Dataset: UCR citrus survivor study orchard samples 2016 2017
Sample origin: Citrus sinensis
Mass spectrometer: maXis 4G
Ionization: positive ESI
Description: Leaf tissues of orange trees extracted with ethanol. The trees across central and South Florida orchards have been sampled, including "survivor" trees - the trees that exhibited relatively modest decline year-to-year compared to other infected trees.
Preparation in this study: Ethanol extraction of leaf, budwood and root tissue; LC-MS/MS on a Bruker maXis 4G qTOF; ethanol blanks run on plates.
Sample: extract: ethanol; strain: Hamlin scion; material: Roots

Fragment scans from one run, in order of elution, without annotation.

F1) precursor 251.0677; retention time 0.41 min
strong (>30%): 234.9453 251.0701
medium (5-30%): 86.0978 88.0408 106.0501 126.9708 131.9752 136.0623 163.0323 186.0204 199.9965 201.0945 202.9226 206.1006 209.9337 210.9441 212.0086 216.9091 229.0926 230.0906 236.7675 244.9629

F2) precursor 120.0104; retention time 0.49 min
strong (>30%): 120.0095
medium (5-30%): 78.9823 96.9959

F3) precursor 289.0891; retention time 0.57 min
strong (>30%): 289.0855
medium (5-30%): 93.0064 127.0337 132.9521 159.0444 185.0434 188.0277 197.0338 203.0523 205.0598 211.0751 227.9611 229.0844 241.0329 243.1059 244.9372 251.0696 260.9286 264.9107 266.1040 267.0687 271.7285

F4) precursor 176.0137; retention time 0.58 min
strong (>30%): 125.0038 132.0063 140.9691 147.0408 156.9421 156.9659 157.9993 176.0143

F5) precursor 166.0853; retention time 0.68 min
strong (>30%): 120.0802 166.0832
medium (5-30%): 84.9597 102.9683 121.0834 125.9866 143.9951 149.0625 162.0032 163.0512
weak (<5%): 81.0692 103.0529 122.0886 126.9858 150.0548 151.0359 157.9891 161.9758

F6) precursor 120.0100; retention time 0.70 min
strong (>30%): 120.0105
medium (5-30%): 96.9933 103.0565 107.0173 115.0056

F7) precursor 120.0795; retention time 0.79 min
strong (>30%): 120.0793
medium (5-30%): 96.9990 108.0401 115.0043
weak (<5%): 89.0006 103.0486

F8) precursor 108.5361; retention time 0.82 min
strong (>30%): 96.0095 98.5105
medium (5-30%): 89.5055

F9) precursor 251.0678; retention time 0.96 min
strong (>30%): 251.0703
medium (5-30%): 113.9448 152.9516 154.0215 162.0902 164.9770 190.9644 200.0225 206.0367 208.9277 209.0242 215.1257 216.9315 217.8966 226.9528 229.0787 230.0774 231.9274 233.0894 234.9363
weak (<5%): 203.8999

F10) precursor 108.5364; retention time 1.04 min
strong (>30%): 98.5105
medium (5-30%): 86.0083 87.0021 96.0104 97.5162

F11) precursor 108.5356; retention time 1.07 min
strong (>30%): 87.0022 87.0581 87.0813 95.0118

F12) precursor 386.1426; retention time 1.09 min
strong (>30%): 121.0641 386.1385
medium (5-30%): 105.0128 109.0598 157.0050 182.0830 190.0353 206.0492 207.0380 229.0848 242.0654 254.8829 282.8230 312.8539 315.0186 316.8466 318.2250 347.8767 351.8763 359.1733 362.0447 366.8730

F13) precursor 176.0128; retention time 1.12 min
strong (>30%): 119.0027 125.0058 140.9578 148.9785 158.9593 164.9810 166.9908

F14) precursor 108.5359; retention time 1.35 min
strong (>30%): 98.5117
medium (5-30%): 89.5048 94.9926 96.0082 98.0133 99.5305 106.4895

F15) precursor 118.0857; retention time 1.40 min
strong (>30%): 118.0840
medium (5-30%): 115.3225 115.3803 115.5041

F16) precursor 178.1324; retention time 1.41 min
strong (>30%): 178.1347
medium (5-30%): 89.0414 105.0669 117.0350 130.0789 167.0490
weak (<5%): 93.0697 118.0735 158.9682

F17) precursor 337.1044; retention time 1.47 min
strong (>30%): 147.0446 337.1071
medium (5-30%): 148.0347 157.0081 195.0568 209.1214 212.1150 241.8648 250.1938 274.8885 278.8969 296.0403 302.9101 304.0417 312.9330 315.0891 317.9824 321.0311 328.0973 331.0540
weak (<5%): 119.0433 316.9090

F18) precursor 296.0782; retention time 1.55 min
strong (>30%): 163.0375 273.0615
medium (5-30%): 164.0392 219.0188 237.0251 264.0588 285.0718 291.0377
weak (<5%): 110.9789 124.9933 128.9857 147.0222 161.0132 192.0354 201.0073 201.0434 203.0230 205.0481 255.0495 267.0842 274.0640 275.0588

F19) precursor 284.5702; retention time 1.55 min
strong (>30%): 163.0391 273.0609
medium (5-30%): 121.0306 156.9772 164.0403 164.9991 175.0099 184.8318 188.9827 191.0258 203.0255 215.0192 219.0196 233.0359 234.9681 237.0056 246.0465 255.0189 255.0558 260.0252 264.0601 282.0658

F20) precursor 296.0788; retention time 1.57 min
strong (>30%): 163.0385 273.0598
medium (5-30%): 85.0281 88.0496 97.0276 105.0323 110.9785 112.9883 128.0129 136.0758 164.0422 165.0014 165.0389 200.0408 201.0080 205.0491 219.0212 237.0266 282.0728 283.0637 291.0241 294.0526

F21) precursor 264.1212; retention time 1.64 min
strong (>30%): 264.1191
medium (5-30%): 144.0439 152.9530 172.0222 176.0778 186.0705 200.0349 204.0325 204.0559 205.0636 220.0902 221.0109 229.0797 234.9879 244.9398 246.1988 248.9365 251.0544 252.0598 260.0846

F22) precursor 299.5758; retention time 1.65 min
strong (>30%): 193.0497 279.0634 288.0691
medium (5-30%): 105.0776 122.0367 162.9822 175.0403 191.0224 194.0513 195.0544 219.0179 231.0939 237.0211 260.1696 261.0224 267.9604 270.0017 270.0479 273.0070 281.0110 287.0290 295.0151

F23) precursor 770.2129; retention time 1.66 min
strong (>30%): 520.1343 520.6373 770.2158
medium (5-30%): 177.0520 193.0498 228.0378 270.0533 273.0260 321.0175 329.0491 366.0780 411.0577 415.1098 424.1042 520.3566 520.4213 521.1421 521.6334 523.1439 524.1514 539.1003 726.6880

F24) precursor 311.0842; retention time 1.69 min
strong (>30%): 279.0627
medium (5-30%): 85.0247 99.0452 133.0302 170.9759 175.0412 178.0609 193.0443 194.0540 200.8544 212.9248 215.0224 215.0540 219.0028 244.0203 251.9890 270.0505 271.0459 276.9561 280.0645 288.0647 306.9095

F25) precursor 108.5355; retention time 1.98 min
strong (>30%): 87.0021 96.0088 99.0119
medium (5-30%): 103.9938

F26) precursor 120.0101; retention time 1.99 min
strong (>30%): 78.9856 120.0118
medium (5-30%): 96.9951

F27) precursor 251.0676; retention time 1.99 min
strong (>30%): 120.0757 188.0687 206.0794 251.0708
medium (5-30%): 141.1757 146.0640 151.0450 159.0403 170.9595 204.0302 206.0426 206.9360 207.0816 220.0531 220.1112 233.0739 234.0840 234.9460 235.9460 239.0363 244.1175 246.2446

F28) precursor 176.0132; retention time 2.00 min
strong (>30%): 124.9824 138.9662 141.9564 149.1354 150.0191 152.9990 156.9603 157.9630 160.0714 166.0298 170.0421 173.0108 176.0112

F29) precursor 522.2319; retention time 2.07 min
strong (>30%): 121.0265 121.0648 209.1538 223.0982 227.1667 522.2360
medium (5-30%): 133.0995 161.1294 173.0622 219.1777 223.0686 224.1104 237.1762 330.0974 367.1365 377.9576 385.1410 387.1988 470.6895 498.4994 519.2285 520.1878

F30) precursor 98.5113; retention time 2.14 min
strong (>30%): 87.0044 98.5123
medium (5-30%): 77.9989 87.5011 88.0156 90.4088
